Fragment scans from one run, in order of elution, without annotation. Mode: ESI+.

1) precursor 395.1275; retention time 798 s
81.051; 91 / 95.044; 133 / 96.986; 119 / 105.077; 123 / 120.965; 765 / 123.152; 139 / 132.997; 976 / 137.013; 103 / 149.017; 97 / 171.064; 145 / 197.022; 616 / 198.985; 178 / 225.031; 999 / 230.975; 143 / 293.131; 102 / 301.132; 332 / 335.098; 352 / 377.182; 173

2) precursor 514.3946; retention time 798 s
70.953; 134 / 83.044; 132 / 85.083; 77 / 88.062; 140 / 89.053; 387 / 100.087; 999 / 102.064; 115 / 119.054; 377 / 133.125; 324 / 135.060; 45 / 176.945; 144 / 216.981; 47 / 259.228; 45 / 371.241; 98 / 407.016; 51 / 425.442; 49 / 443.396; 62 / 496.170; 48

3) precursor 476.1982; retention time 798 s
119.128; 375 / 123.067; 586 / 132.940; 400 / 184.108; 294 / 202.096; 967 / 227.162; 310 / 228.093; 312 / 241.120; 298 / 284.077; 414 / 284.793; 999 / 285.251; 322 / 298.012; 265 / 301.862; 306 / 334.835; 590 / 335.235; 269 / 372.155; 516 / 384.922; 291 / 461.257; 268

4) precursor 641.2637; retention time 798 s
83.043; 136 / 181.096; 78 / 282.980; 93 / 303.130; 78 / 313.284; 116 / 313.958; 75 / 369.048; 112 / 369.455; 156 / 370.250; 299 / 414.280; 87 / 449.652; 87 / 450.093; 102 / 537.390; 74 / 567.294; 132 / 568.165; 458 / 586.289; 79 / 624.287; 999 / 625.260; 82

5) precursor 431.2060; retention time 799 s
72.996; 111 / 74.922; 80 / 91.081; 118 / 99.034; 999 / 119.091; 313 / 123.010; 94 / 133.117; 749 / 135.076; 109 / 148.914; 70 / 208.917; 284 / 210.973; 110 / 216.085; 82 / 217.132; 120 / 321.029; 76 / 353.083; 76 / 360.775; 163 / 361.185; 178 / 413.170; 131

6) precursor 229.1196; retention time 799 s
54.947; 251 / 56.988; 126 / 67.027; 76 / 68.949; 207 / 83.007; 100 / 88.049; 93 / 97.080; 65 / 100.090; 999 / 108.063; 348 / 109.063; 110 / 114.077; 202 / 115.057; 118 / 145.001; 75 / 150.954; 78 / 155.127; 59 / 159.074; 67 / 173.024; 101 / 211.041; 90

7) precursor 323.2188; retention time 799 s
56.921; 521 / 68.934; 435 / 81.035; 367 / 97.064; 384 / 99.095; 888 / 120.994; 488 / 123.069; 870 / 125.079; 321 / 133.099; 286 / 135.098; 558 / 149.093; 308 / 189.085; 361 / 221.185; 379 / 235.103; 309 / 259.126; 312 / 263.034; 629 / 277.041; 368 / 305.238; 999

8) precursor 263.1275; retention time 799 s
57.002; 182 / 69.056; 155 / 80.978; 116 / 82.916; 109 / 95.023; 397 / 105.132; 111 / 107.113; 206 / 109.099; 271 / 123.057; 266 / 133.035; 584 / 135.094; 130 / 136.999; 115 / 162.993; 139 / 207.158; 123 / 217.007; 144 / 221.110; 223 / 235.031; 101 / 263.129; 999

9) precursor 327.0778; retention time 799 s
56.974; 191 / 72.929; 161 / 81.093; 80 / 94.983; 146 / 99.011; 329 / 123.115; 115 / 153.063; 101 / 153.899; 94 / 202.000; 103 / 216.084; 93 / 221.093; 806 / 225.081; 297 / 234.052; 104 / 239.087; 999 / 252.093; 85 / 286.135; 78 / 310.085; 97 / 311.184; 78

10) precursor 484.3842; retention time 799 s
81.028; 120 / 85.050; 158 / 88.109; 999 / 89.054; 249 / 102.047; 248 / 123.104; 260 / 133.062; 347 / 177.018; 113 / 184.082; 151 / 201.997; 110 / 216.086; 227 / 284.114; 129 / 285.255; 572 / 327.037; 145 / 335.318; 187 / 384.269; 103 / 392.168; 120 / 431.250; 118

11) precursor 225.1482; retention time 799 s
54.926; 999 / 56.972; 71 / 69.008; 65 / 79.047; 115 / 81.048; 389 / 83.064; 23 / 85.057; 28 / 95.052; 77 / 97.040; 37 / 99.049; 34 / 105.022; 339 / 109.087; 50 / 123.087; 47 / 137.121; 32 / 146.974; 54 / 183.020; 26 / 197.198; 28 / 207.113; 47

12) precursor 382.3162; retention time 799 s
56.912; 110 / 58.893; 999 / 68.943; 67 / 115.069; 239 / 117.096; 85 / 123.077; 104 / 142.988; 108 / 173.102; 129 / 202.140; 94 / 209.106; 68 / 210.139; 72 / 241.163; 144 / 266.305; 73 / 308.200; 67 / 322.079; 99 / 325.350; 68 / 364.169; 95 / 365.340; 124

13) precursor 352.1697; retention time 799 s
55.023; 48 / 56.961; 95 / 58.015; 55 / 81.006; 98 / 85.001; 66 / 89.031; 61 / 95.104; 46 / 99.011; 999 / 101.025; 77 / 102.080; 46 / 123.136; 132 / 124.168; 277 / 133.010; 60 / 138.104; 679 / 195.036; 59 / 202.106; 88 / 285.250; 49 / 335.231; 86

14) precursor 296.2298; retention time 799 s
57.020; 132 / 58.955; 66 / 72.979; 269 / 74.004; 84 / 83.002; 62 / 87.041; 81 / 92.003; 128 / 93.120; 45 / 107.129; 49 / 109.116; 67 / 133.020; 57 / 137.041; 50 / 194.044; 43 / 225.019; 495 / 226.020; 999 / 226.960; 126 / 228.099; 128 / 278.153; 61

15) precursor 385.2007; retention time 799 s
73.039; 162 / 91.047; 141 / 98.992; 141 / 102.119; 53 / 119.120; 293 / 123.087; 41 / 133.031; 39 / 149.034; 190 / 167.003; 136 / 202.143; 51 / 221.059; 382 / 225.083; 999 / 226.998; 178 / 239.055; 426 / 244.044; 44 / 281.066; 50 / 295.127; 164 / 299.015; 255

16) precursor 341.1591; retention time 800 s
54.929; 48 / 69.078; 34 / 72.916; 339 / 80.961; 88 / 90.996; 999 / 93.058; 39 / 95.015; 76 / 99.042; 919 / 121.011; 36 / 135.058; 34 / 170.947; 34 / 177.067; 99 / 225.049; 38 / 281.154; 45 / 285.117; 52 / 305.306; 49 / 323.319; 89 / 325.042; 244

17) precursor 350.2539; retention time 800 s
80.929; 20 / 99.078; 28 / 115.025; 21 / 123.081; 130 / 124.123; 276 / 133.138; 74 / 135.128; 28 / 136.044; 999 / 142.120; 23 / 143.089; 41 / 147.082; 21 / 162.054; 72 / 171.067; 138 / 177.026; 52 / 202.070; 26 / 218.186; 39 / 256.182; 60 / 332.117; 23

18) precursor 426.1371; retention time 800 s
56.927; 117 / 89.013; 156 / 100.101; 152 / 101.075; 463 / 102.068; 173 / 123.056; 240 / 133.038; 125 / 140.080; 116 / 170.916; 116 / 228.984; 999 / 270.995; 335 / 285.260; 138 / 321.098; 115 / 366.224; 137 / 391.380; 153 / 402.052; 150 / 408.399; 172 / 409.358; 227

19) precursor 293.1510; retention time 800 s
56.995; 254 / 71.057; 25 / 100.979; 32 / 123.120; 218 / 124.080; 101 / 151.017; 20 / 156.956; 25 / 161.045; 410 / 162.963; 20 / 165.026; 175 / 171.210; 27 / 175.104; 116 / 179.107; 90 / 197.105; 17 / 203.128; 356 / 221.131; 999 / 238.179; 34 / 277.168; 47

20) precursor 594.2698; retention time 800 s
89.044; 150 / 99.129; 88 / 119.082; 999 / 129.141; 95 / 133.029; 620 / 146.819; 95 / 147.142; 79 / 183.786; 80 / 263.256; 74 / 285.057; 81 / 286.283; 83 / 334.943; 81 / 411.139; 90 / 425.164; 89 / 488.354; 72 / 559.184; 77 / 576.404; 95 / 577.176; 125

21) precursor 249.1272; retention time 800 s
56.995; 617 / 81.034; 178 / 95.040; 360 / 104.953; 320 / 109.148; 278 / 118.085; 479 / 123.061; 214 / 133.134; 339 / 135.135; 310 / 137.019; 239 / 143.123; 324 / 161.057; 827 / 174.998; 208 / 189.062; 239 / 193.135; 999 / 203.034; 235 / 231.264; 369 / 234.046; 463

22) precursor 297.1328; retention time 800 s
55.027; 391 / 57.020; 301 / 69.050; 157 / 71.088; 174 / 72.929; 224 / 81.058; 335 / 83.060; 191 / 91.016; 240 / 93.021; 177 / 95.073; 206 / 109.119; 170 / 133.092; 999 / 139.089; 162 / 224.985; 338 / 226.978; 949 / 241.081; 275 / 281.045; 283 / 283.097; 225

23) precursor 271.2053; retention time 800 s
54.917; 389 / 57.039; 999 / 68.970; 770 / 70.941; 539 / 81.091; 794 / 83.099; 438 / 84.994; 518 / 88.033; 309 / 95.103; 809 / 97.091; 379 / 99.042; 313 / 109.099; 736 / 121.029; 351 / 123.079; 565 / 142.041; 467 / 215.127; 441 / 225.152; 351 / 253.202; 377

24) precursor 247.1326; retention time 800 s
56.943; 600 / 70.967; 282 / 85.050; 249 / 93.121; 212 / 95.128; 516 / 107.103; 317 / 109.087; 326 / 119.013; 211 / 121.094; 456 / 123.016; 390 / 133.126; 202 / 135.010; 386 / 144.989; 233 / 159.002; 327 / 163.077; 214 / 187.097; 300 / 219.069; 999 / 229.108; 557

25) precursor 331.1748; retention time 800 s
54.983; 87 / 66.983; 99 / 91.052; 155 / 92.074; 111 / 95.033; 155 / 97.080; 79 / 99.042; 999 / 108.021; 322 / 108.951; 73 / 113.104; 126 / 121.016; 101 / 148.998; 172 / 175.003; 159 / 177.126; 75 / 229.048; 88 / 238.194; 87 / 270.934; 109 / 313.245; 122

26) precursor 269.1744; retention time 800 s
54.933; 341 / 57.086; 145 / 69.066; 257 / 71.090; 71 / 83.020; 146 / 85.018; 70 / 95.105; 118 / 97.098; 89 / 99.023; 999 / 107.080; 71 / 109.122; 223 / 111.141; 73 / 121.095; 72 / 123.145; 189 / 135.051; 79 / 137.135; 77 / 149.086; 78 / 213.111; 65

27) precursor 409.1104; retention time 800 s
57.021; 268 / 67.009; 258 / 83.072; 201 / 99.039; 183 / 120.996; 205 / 123.012; 335 / 133.119; 237 / 193.072; 184 / 202.231; 227 / 229.039; 809 / 270.962; 999 / 272.999; 292 / 299.311; 183 / 349.213; 582 / 353.186; 300 / 380.987; 227 / 391.087; 213 / 391.439; 236

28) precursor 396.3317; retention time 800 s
56.926; 134 / 60.068; 203 / 69.003; 118 / 71.001; 148 / 84.989; 999 / 89.012; 365 / 101.041; 221 / 121.039; 154 / 123.152; 112 / 133.048; 330 / 134.131; 120 / 197.220; 123 / 197.994; 90 / 225.094; 144 / 226.152; 193 / 239.097; 171 / 336.348; 129 / 379.300; 148

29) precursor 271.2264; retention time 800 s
54.931; 421 / 56.925; 984 / 58.023; 999 / 69.081; 621 / 70.067; 493 / 71.042; 518 / 81.074; 543 / 82.093; 516 / 95.019; 715 / 96.942; 419 / 103.999; 675 / 109.056; 950 / 121.050; 475 / 142.103; 588 / 153.087; 762 / 195.075; 536 / 254.088; 749 / 255.291; 461

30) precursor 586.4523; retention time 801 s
86.962; 97 / 89.110; 115 / 111.083; 41 / 119.145; 999 / 120.029; 315 / 123.066; 46 / 133.006; 245 / 135.062; 55 / 177.097; 98 / 184.129; 84 / 282.208; 66 / 283.100; 43 / 285.122; 63 / 327.089; 44 / 371.230; 55 / 397.175; 40 / 568.217; 45 / 569.215; 67

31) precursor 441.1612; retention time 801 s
81.063; 202 / 88.070; 387 / 99.089; 999 / 100.104; 611 / 102.109; 661 / 119.072; 800 / 120.025; 207 / 123.110; 929 / 184.005; 326 / 202.072; 356 / 216.147; 769 / 285.115; 544 / 291.311; 202 / 301.207; 428 / 334.850; 655 / 335.236; 538 / 353.084; 469 / 389.231; 270

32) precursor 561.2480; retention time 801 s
102.063; 207 / 105.016; 47 / 110.966; 37 / 119.127; 174 / 123.089; 50 / 133.032; 999 / 175.142; 47 / 243.051; 51 / 261.021; 52 / 297.039; 44 / 305.117; 44 / 313.208; 48 / 316.982; 43 / 357.107; 56 / 411.091; 79 / 412.114; 53 / 501.245; 41 / 543.143; 52

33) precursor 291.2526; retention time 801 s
58.902; 157 / 81.093; 207 / 85.083; 284 / 95.120; 206 / 105.103; 214 / 107.083; 142 / 109.076; 281 / 121.014; 999 / 123.121; 203 / 135.100; 155 / 149.074; 142 / 151.114; 147 / 175.114; 210 / 197.060; 404 / 213.036; 140 / 245.198; 173 / 249.174; 811 / 273.182; 346

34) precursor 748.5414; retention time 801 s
80.964; 302 / 85.013; 283 / 87.020; 209 / 89.067; 999 / 133.117; 234 / 177.108; 206 / 200.973; 165 / 229.287; 172 / 240.132; 210 / 274.060; 197 / 318.335; 180 / 349.088; 363 / 355.401; 162 / 414.188; 219 / 427.118; 238 / 457.999; 170 / 463.160; 238 / 598.212; 207

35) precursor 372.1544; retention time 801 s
56.960; 259 / 71.022; 252 / 73.010; 733 / 74.013; 310 / 85.049; 276 / 91.042; 913 / 101.072; 481 / 111.001; 707 / 119.114; 962 / 123.109; 299 / 129.041; 917 / 130.004; 282 / 147.107; 388 / 284.133; 259 / 284.988; 404 / 285.945; 999 / 314.303; 501 / 356.074; 612

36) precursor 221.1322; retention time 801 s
42.933; 32 / 57.006; 296 / 73.026; 419 / 91.046; 997 / 95.086; 104 / 105.095; 219 / 123.037; 34 / 128.106; 108 / 133.107; 45 / 137.050; 205 / 143.062; 999 / 151.042; 43 / 161.106; 136 / 165.028; 204 / 175.101; 54 / 179.069; 239 / 192.045; 39 / 193.076; 81

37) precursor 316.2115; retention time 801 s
56.972; 97 / 80.983; 95 / 83.059; 69 / 85.075; 137 / 91.037; 97 / 102.129; 428 / 115.099; 60 / 123.127; 206 / 128.067; 48 / 133.087; 53 / 134.062; 54 / 158.984; 179 / 176.056; 283 / 188.176; 49 / 216.101; 999 / 227.089; 93 / 259.986; 55 / 298.215; 95

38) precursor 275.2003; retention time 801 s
56.956; 50 / 69.035; 30 / 80.939; 24 / 85.065; 72 / 95.045; 71 / 105.055; 999 / 108.993; 26 / 121.140; 28 / 133.076; 28 / 147.133; 30 / 149.009; 40 / 165.104; 32 / 172.995; 31 / 197.044; 619 / 201.063; 54 / 215.031; 26 / 229.214; 25 / 257.131; 142

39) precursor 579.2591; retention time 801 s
110.961; 56 / 119.064; 122 / 123.027; 28 / 133.065; 999 / 147.176; 30 / 277.120; 33 / 279.065; 130 / 295.060; 32 / 301.045; 32 / 351.079; 34 / 410.950; 28 / 411.263; 55 / 437.093; 40 / 491.143; 32 / 519.148; 28 / 523.169; 41 / 543.438; 36 / 561.185; 31

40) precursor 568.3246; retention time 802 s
104.104; 513 / 136.078; 274 / 183.989; 999 / 216.094; 360 / 221.962; 102 / 284.827; 144 / 286.252; 95 / 298.223; 112 / 299.194; 235 / 312.322; 121 / 368.087; 150 / 391.821; 94 / 411.997; 126 / 423.298; 369 / 486.215; 115 / 509.386; 109 / 518.235; 141 / 533.079; 125

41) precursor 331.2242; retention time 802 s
66.978; 120 / 71.014; 112 / 81.051; 117 / 90.962; 233 / 92.058; 135 / 95.028; 256 / 99.040; 999 / 108.064; 380 / 108.986; 135 / 113.140; 160 / 123.070; 224 / 148.904; 140 / 161.042; 107 / 175.053; 114 / 229.020; 109 / 271.281; 219 / 275.042; 134 / 313.157; 222

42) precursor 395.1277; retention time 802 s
56.915; 92 / 59.949; 185 / 69.036; 95 / 81.042; 103 / 85.051; 999 / 89.064; 220 / 100.984; 187 / 121.129; 237 / 122.995; 115 / 132.993; 300 / 134.013; 102 / 197.028; 109 / 197.944; 92 / 224.910; 186 / 225.221; 150 / 226.046; 252 / 336.174; 170 / 378.279; 90

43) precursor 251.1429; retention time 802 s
56.946; 135 / 58.972; 999 / 83.034; 99 / 95.016; 209 / 99.071; 303 / 105.016; 203 / 107.083; 102 / 109.060; 96 / 120.084; 135 / 121.057; 84 / 123.143; 108 / 133.065; 727 / 135.142; 82 / 148.997; 329 / 153.050; 111 / 191.203; 145 / 195.121; 122 / 233.101; 259

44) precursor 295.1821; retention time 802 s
57.012; 175 / 72.982; 212 / 84.990; 41 / 91.006; 253 / 95.077; 50 / 133.114; 75 / 137.040; 46 / 165.112; 54 / 175.124; 46 / 179.153; 44 / 193.088; 71 / 217.076; 69 / 221.106; 110 / 222.116; 78 / 225.016; 999 / 226.973; 157 / 239.061; 46 / 277.189; 53

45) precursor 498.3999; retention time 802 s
56.896; 209 / 58.969; 281 / 85.016; 329 / 89.024; 722 / 100.100; 555 / 132.960; 679 / 202.058; 367 / 216.052; 346 / 283.169; 999 / 284.132; 542 / 284.745; 526 / 291.030; 226 / 334.768; 244 / 421.127; 533 / 426.953; 411 / 450.192; 388 / 452.205; 346 / 463.352; 229

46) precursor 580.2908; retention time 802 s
81.037; 62 / 83.031; 78 / 96.927; 88 / 117.036; 83 / 119.048; 604 / 133.024; 999 / 134.013; 268 / 148.926; 142 / 279.151; 69 / 280.900; 82 / 285.811; 76 / 295.256; 60 / 429.106; 58 / 476.057; 64 / 526.361; 89 / 544.122; 65 / 562.274; 190 / 563.267; 63

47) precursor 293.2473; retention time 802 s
56.992; 65 / 81.023; 29 / 95.105; 35 / 101.067; 118 / 109.024; 26 / 123.056; 999 / 149.062; 62 / 152.967; 27 / 163.089; 34 / 181.044; 87 / 191.112; 29 / 197.027; 126 / 209.247; 61 / 219.107; 50 / 233.038; 51 / 237.137; 108 / 251.179; 28 / 275.276; 36

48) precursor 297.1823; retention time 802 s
56.998; 304 / 69.068; 251 / 70.956; 163 / 73.087; 281 / 81.051; 294 / 82.952; 182 / 91.081; 269 / 95.066; 213 / 97.130; 181 / 109.077; 217 / 111.025; 165 / 121.100; 198 / 133.096; 872 / 225.014; 433 / 227.013; 999 / 279.150; 343 / 280.995; 215 / 282.982; 292

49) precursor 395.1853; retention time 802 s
81.067; 116 / 83.034; 92 / 95.052; 160 / 99.042; 103 / 105.002; 149 / 111.084; 96 / 121.014; 644 / 123.090; 166 / 133.097; 977 / 170.993; 103 / 181.235; 148 / 197.054; 856 / 199.053; 228 / 208.952; 106 / 225.067; 999 / 301.091; 402 / 335.223; 572 / 377.330; 156

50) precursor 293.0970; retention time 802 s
57.051; 93 / 81.035; 41 / 95.102; 54 / 101.033; 178 / 109.115; 57 / 111.008; 31 / 123.041; 999 / 135.104; 36 / 144.932; 31 / 148.935; 95 / 180.996; 137 / 196.999; 151 / 202.203; 38 / 209.033; 81 / 219.088; 72 / 233.170; 69 / 237.093; 124 / 275.182; 47

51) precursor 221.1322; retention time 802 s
56.933; 227 / 58.000; 106 / 72.971; 516 / 74.053; 335 / 91.067; 999 / 92.017; 496 / 104.980; 83 / 106.036; 98 / 129.066; 86 / 137.990; 107 / 143.067; 336 / 144.022; 573 / 162.070; 99 / 164.938; 73 / 165.995; 196 / 178.997; 68 / 180.082; 184 / 204.084; 141

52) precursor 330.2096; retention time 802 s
66.993; 511 / 68.996; 120 / 81.056; 138 / 83.017; 101 / 84.967; 270 / 91.016; 999 / 95.041; 411 / 97.022; 120 / 99.017; 192 / 113.070; 633 / 121.026; 163 / 123.152; 102 / 131.082; 120 / 137.127; 94 / 140.963; 104 / 148.992; 487 / 223.121; 103 / 241.045; 142

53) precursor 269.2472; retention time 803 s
54.969; 537 / 57.012; 779 / 68.954; 425 / 69.964; 211 / 71.020; 373 / 81.034; 372 / 83.060; 248 / 88.073; 214 / 95.042; 476 / 99.011; 999 / 100.036; 693 / 104.965; 252 / 109.138; 542 / 110.125; 306 / 123.100; 306 / 158.101; 326 / 242.013; 225 / 252.108; 237

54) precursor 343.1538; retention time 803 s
57.028; 44 / 73.001; 180 / 74.988; 42 / 91.072; 172 / 95.041; 65 / 101.056; 54 / 104.994; 603 / 123.091; 53 / 137.085; 46 / 142.949; 50 / 163.023; 999 / 170.895; 43 / 202.140; 71 / 240.240; 51 / 255.043; 65 / 283.141; 89 / 325.193; 106 / 326.916; 124

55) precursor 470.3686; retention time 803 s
58.901; 169 / 71.034; 223 / 74.095; 773 / 85.102; 467 / 88.953; 999 / 100.133; 183 / 102.051; 246 / 119.025; 222 / 123.012; 198 / 133.042; 869 / 177.040; 227 / 184.102; 229 / 327.140; 336 / 357.322; 169 / 399.257; 271 / 417.448; 188 / 452.216; 331 / 453.213; 462

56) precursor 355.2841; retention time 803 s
57.030; 72 / 72.941; 421 / 83.072; 46 / 85.035; 33 / 91.087; 391 / 95.066; 48 / 97.116; 29 / 109.092; 54 / 119.068; 999 / 121.073; 30 / 123.146; 47 / 133.012; 30 / 149.085; 53 / 268.973; 93 / 285.038; 542 / 295.111; 33 / 299.302; 27 / 337.234; 68

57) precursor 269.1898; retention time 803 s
55.027; 332 / 56.965; 251 / 69.025; 404 / 70.999; 101 / 81.067; 130 / 85.042; 92 / 95.100; 197 / 99.055; 999 / 109.122; 334 / 111.106; 136 / 121.090; 131 / 123.081; 240 / 135.167; 104 / 149.077; 133 / 180.986; 85 / 191.167; 105 / 213.131; 90 / 251.070; 85

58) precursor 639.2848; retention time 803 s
83.058; 78 / 181.011; 64 / 215.089; 52 / 270.992; 42 / 283.246; 54 / 313.134; 261 / 319.396; 30 / 331.010; 54 / 353.026; 79 / 353.438; 48 / 368.960; 43 / 369.263; 454 / 372.933; 33 / 511.149; 36 / 527.254; 60 / 583.247; 999 / 583.734; 48 / 621.408; 103

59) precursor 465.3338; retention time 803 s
95.059; 467 / 109.137; 276 / 123.164; 246 / 133.150; 448 / 141.037; 452 / 167.181; 408 / 183.936; 928 / 227.142; 269 / 238.203; 265 / 301.049; 249 / 331.069; 240 / 360.790; 684 / 361.211; 500 / 361.952; 999 / 405.201; 519 / 429.391; 293 / 432.017; 872 / 447.287; 402

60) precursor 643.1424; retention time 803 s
121.079; 121 / 123.019; 146 / 173.137; 104 / 196.806; 101 / 197.136; 907 / 259.761; 93 / 270.830; 89 / 369.328; 160 / 409.191; 999 / 427.119; 86 / 451.185; 92 / 473.019; 641 / 533.121; 101 / 561.223; 327 / 569.273; 313 / 586.498; 99 / 625.150; 600 / 625.643; 143

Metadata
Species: Homo sapiens
Instrument: Orbitrap Eclipse
Method: MS/MS in quadrupole linear ion trap
Material: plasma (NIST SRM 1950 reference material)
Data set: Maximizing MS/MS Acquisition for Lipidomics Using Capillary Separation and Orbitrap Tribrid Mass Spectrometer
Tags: lipidomics, nanoLC, tribrid instrument
